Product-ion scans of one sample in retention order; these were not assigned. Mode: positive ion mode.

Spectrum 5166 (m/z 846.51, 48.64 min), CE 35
(759.43 1.000)
(760.47 0.447)
(827.50 0.279)
(535.33 0.232)
(551.33 0.180)
(828.50 0.169)
(747.47 0.126)
(748.46 0.064)
(536.35 0.060)
(775.49 0.057)
(552.35 0.045)
(776.42 0.042)
(707.36 0.036)
(683.45 0.033)
(689.42 0.028)
(733.46 0.027)
(729.45 0.026)
(465.37 0.020)

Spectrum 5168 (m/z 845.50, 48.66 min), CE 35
(759.47 1.000)
(827.50 0.333)
(535.37 0.153)
(551.32 0.133)
(758.86 0.125)
(747.46 0.116)
(707.35 0.039)
(775.49 0.035)
(729.49 0.029)
(689.41 0.028)
(683.48 0.027)
(776.42 0.026)

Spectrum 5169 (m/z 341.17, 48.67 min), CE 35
(323.15 1.000)
(285.00 0.518)

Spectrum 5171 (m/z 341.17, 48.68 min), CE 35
(323.18 1.000)
(285.04 0.520)

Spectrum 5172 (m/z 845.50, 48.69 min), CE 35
(759.39 1.000)
(827.50 0.280)
(535.34 0.142)
(551.31 0.131)
(747.41 0.103)
(775.46 0.031)
(707.33 0.030)
(729.45 0.028)
(689.43 0.027)
(776.42 0.023)
(683.48 0.020)

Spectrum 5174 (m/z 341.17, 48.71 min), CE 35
(323.15 1.000)
(285.00 0.518)

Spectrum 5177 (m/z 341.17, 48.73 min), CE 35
(323.17 1.000)
(285.03 0.525)

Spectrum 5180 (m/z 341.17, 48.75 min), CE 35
(323.20 1.000)
(285.05 0.523)

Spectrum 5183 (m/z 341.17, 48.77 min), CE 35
(323.16 1.000)
(285.00 0.524)

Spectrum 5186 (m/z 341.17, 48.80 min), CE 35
(323.18 1.000)
(285.00 0.544)

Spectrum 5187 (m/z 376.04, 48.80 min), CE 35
(307.99 1.000)

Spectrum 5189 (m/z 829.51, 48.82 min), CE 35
(535.32 1.000)
(759.43 0.091)
(465.32 0.048)

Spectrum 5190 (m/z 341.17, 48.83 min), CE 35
(323.20 1.000)
(285.03 0.511)

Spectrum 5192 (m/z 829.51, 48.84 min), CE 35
(535.33 1.000)
(759.41 0.090)
(465.28 0.061)

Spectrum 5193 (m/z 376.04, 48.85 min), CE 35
(307.99 1.000)

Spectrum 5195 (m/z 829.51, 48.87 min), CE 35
(535.33 1.000)
(759.45 0.095)
(465.23 0.046)

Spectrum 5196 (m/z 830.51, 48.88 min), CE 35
(535.33 1.000)
(536.33 0.284)
(759.39 0.078)
(465.29 0.050)
(760.42 0.042)

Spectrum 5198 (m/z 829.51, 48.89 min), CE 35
(535.33 1.000)
(759.45 0.086)
(465.24 0.048)

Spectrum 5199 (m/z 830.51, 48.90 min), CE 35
(535.34 1.000)
(536.35 0.321)
(759.43 0.076)
(465.25 0.050)
(760.43 0.047)

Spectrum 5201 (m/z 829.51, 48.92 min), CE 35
(535.33 1.000)
(759.43 0.096)
(465.23 0.056)

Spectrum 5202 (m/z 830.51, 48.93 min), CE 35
(535.34 1.000)
(536.35 0.274)
(759.44 0.080)
(465.25 0.052)
(760.46 0.037)

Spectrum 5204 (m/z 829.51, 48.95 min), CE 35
(535.33 1.000)
(759.44 0.094)
(465.30 0.051)

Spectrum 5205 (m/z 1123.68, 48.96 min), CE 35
(1065.62 1.000)
(1105.65 0.240)
(994.59 0.076)
(1037.62 0.035)
(1095.67 0.034)
(1066.63 0.027)
(863.45 0.027)

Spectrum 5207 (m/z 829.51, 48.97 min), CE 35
(535.31 1.000)
(759.43 0.092)
(465.25 0.057)

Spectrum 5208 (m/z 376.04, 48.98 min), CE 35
(307.97 1.000)

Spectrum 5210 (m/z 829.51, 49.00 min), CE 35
(535.32 1.000)
(759.41 0.093)
(465.26 0.059)

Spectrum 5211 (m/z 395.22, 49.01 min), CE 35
(377.24 1.000)
(339.05 0.340)
(321.27 0.231)

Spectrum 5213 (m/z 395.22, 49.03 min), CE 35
(377.23 1.000)
(339.07 0.336)
(321.21 0.221)

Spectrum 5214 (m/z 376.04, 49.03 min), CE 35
(307.97 1.000)

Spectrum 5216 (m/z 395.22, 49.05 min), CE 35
(377.25 1.000)
(339.06 0.350)
(321.18 0.226)
(283.02 0.021)

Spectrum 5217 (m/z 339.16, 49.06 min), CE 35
(321.17 1.000)
(283.02 0.039)
(295.15 0.020)

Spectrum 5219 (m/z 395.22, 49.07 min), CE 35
(377.25 1.000)
(339.13 0.335)
(321.21 0.221)

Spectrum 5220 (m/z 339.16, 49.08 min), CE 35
(321.16 1.000)
(283.03 0.038)
(295.18 0.023)

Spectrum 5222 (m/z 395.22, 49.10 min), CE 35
(377.21 1.000)
(339.07 0.341)
(321.17 0.223)

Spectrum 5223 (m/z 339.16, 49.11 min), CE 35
(321.20 1.000)
(283.10 0.042)
(295.28 0.024)

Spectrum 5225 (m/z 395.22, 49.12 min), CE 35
(377.22 1.000)
(339.04 0.342)
(321.20 0.223)

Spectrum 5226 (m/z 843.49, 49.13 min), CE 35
(757.38 1.000)
(825.48 0.234)
(551.31 0.127)
(533.28 0.121)
(745.47 0.053)

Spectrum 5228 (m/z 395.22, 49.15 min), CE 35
(377.24 1.000)
(339.13 0.332)
(321.28 0.211)

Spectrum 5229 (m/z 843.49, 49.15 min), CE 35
(757.40 1.000)
(825.49 0.223)
(533.32 0.136)
(551.28 0.133)
(745.46 0.053)

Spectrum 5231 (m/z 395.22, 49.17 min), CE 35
(377.24 1.000)
(339.06 0.362)
(321.21 0.223)

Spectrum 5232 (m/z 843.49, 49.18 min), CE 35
(757.38 1.000)
(825.46 0.238)
(551.34 0.123)
(533.32 0.113)
(745.42 0.055)

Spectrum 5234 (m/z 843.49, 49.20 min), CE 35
(757.35 1.000)
(825.49 0.229)
(551.30 0.135)
(533.30 0.120)
(745.44 0.054)

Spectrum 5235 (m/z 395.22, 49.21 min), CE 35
(377.23 1.000)
(339.13 0.351)
(321.20 0.225)

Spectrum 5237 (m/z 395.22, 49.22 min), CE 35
(377.23 1.000)
(339.06 0.339)
(321.16 0.226)

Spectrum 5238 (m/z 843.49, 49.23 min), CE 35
(757.39 1.000)
(825.47 0.219)
(551.34 0.137)
(533.30 0.115)
(745.41 0.052)

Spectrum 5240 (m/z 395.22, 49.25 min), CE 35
(377.23 1.000)
(339.13 0.351)
(321.17 0.246)
(283.08 0.021)

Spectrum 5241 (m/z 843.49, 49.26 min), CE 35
(757.39 1.000)
(825.49 0.232)
(551.33 0.137)
(533.32 0.122)
(745.42 0.056)

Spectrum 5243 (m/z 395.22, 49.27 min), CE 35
(377.25 1.000)
(339.15 0.349)
(321.19 0.213)

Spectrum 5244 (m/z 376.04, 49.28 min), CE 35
(307.96 1.000)

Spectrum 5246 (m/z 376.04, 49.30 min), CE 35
(307.94 1.000)

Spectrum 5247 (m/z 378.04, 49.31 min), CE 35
(309.99 1.000)
(321.17 0.258)
(322.17 0.110)

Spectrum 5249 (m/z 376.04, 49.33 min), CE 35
(307.97 1.000)

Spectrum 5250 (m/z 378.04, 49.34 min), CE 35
(309.97 1.000)
(321.16 0.182)
(322.15 0.080)

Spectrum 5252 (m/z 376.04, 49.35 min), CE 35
(307.94 1.000)

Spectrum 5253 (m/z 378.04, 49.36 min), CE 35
(309.97 1.000)
(321.17 0.122)
(322.13 0.051)

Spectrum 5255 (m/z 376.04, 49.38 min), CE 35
(307.94 1.000)

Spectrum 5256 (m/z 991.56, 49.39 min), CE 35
(681.36 1.000)
(713.34 0.854)
(829.50 0.181)
(519.32 0.094)
(551.32 0.084)
(893.50 0.075)
(615.27 0.048)
(879.60 0.034)
(405.26 0.033)
(682.32 0.025)
(601.33 0.025)
(714.32 0.023)

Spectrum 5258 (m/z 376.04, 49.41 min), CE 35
(307.94 1.000)

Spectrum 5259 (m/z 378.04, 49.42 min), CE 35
(310.00 1.000)
(321.20 0.069)
(322.17 0.032)

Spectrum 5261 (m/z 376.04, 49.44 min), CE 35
(307.97 1.000)

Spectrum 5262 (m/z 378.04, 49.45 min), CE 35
(309.96 1.000)
(321.16 0.056)
(322.12 0.020)

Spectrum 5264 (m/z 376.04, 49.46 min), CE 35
(307.96 1.000)

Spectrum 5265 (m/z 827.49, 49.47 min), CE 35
(535.33 1.000)
(533.34 0.829)
(757.42 0.071)
(465.23 0.048)
(665.42 0.026)
(315.32 0.025)
(536.45 0.022)

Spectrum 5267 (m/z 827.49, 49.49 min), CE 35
(535.27 1.000)
(533.31 0.759)
(757.44 0.060)
(465.36 0.048)
(665.48 0.028)
(315.32 0.023)

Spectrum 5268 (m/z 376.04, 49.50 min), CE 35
(307.98 1.000)

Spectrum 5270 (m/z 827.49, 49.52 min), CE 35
(535.30 1.000)
(533.31 0.730)
(757.42 0.074)
(465.26 0.051)
(536.43 0.027)
(665.41 0.025)

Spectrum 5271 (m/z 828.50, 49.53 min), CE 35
(535.31 1.000)
(533.32 0.733)
(536.31 0.277)
(534.31 0.219)
(757.40 0.058)
(465.25 0.041)
(758.45 0.034)
(315.23 0.022)
(665.56 0.021)

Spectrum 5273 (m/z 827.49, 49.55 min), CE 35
(535.30 1.000)
(533.32 0.763)
(757.38 0.068)
(465.26 0.053)
(665.54 0.027)
(315.24 0.022)

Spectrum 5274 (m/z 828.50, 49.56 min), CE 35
(535.32 1.000)
(533.36 0.756)
(536.30 0.361)
(534.35 0.251)
(757.44 0.054)
(465.32 0.044)
(758.41 0.033)
(315.21 0.021)
(665.38 0.020)

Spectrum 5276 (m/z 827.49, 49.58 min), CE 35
(535.32 1.000)
(533.32 0.746)
(757.39 0.066)
(465.34 0.054)
(536.41 0.021)
(315.25 0.021)

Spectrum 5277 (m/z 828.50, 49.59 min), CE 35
(535.37 1.000)
(533.35 0.757)
(534.52 0.317)
(536.37 0.297)
(757.39 0.057)
(465.26 0.056)
(758.42 0.036)
(315.23 0.024)
(665.48 0.022)

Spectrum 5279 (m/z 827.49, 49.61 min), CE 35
(535.27 1.000)
(533.29 0.684)
(757.42 0.071)
(465.29 0.048)
(536.29 0.027)
(665.45 0.023)
(315.25 0.021)

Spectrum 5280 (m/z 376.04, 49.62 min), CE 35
(307.98 1.000)

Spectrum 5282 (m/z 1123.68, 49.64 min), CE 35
(1065.60 1.000)
(1105.69 0.242)
(994.61 0.069)
(1037.60 0.042)
(1095.64 0.036)
(1066.71 0.032)
(863.53 0.022)

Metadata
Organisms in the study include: Glycyrrhiza glabra, Glycyrrhiza pallidiflora, Glycyrrhiza uralensis
MS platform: LTQ-FT (Thermo Fisher Scientific)
Sample: isolate: KDRI2022_SE34_GP0001; organism: Glycyrrhiza pallidiflora; tissue: leaf
Title: Comparison of leaf metabolits among Glycyrrhiza species
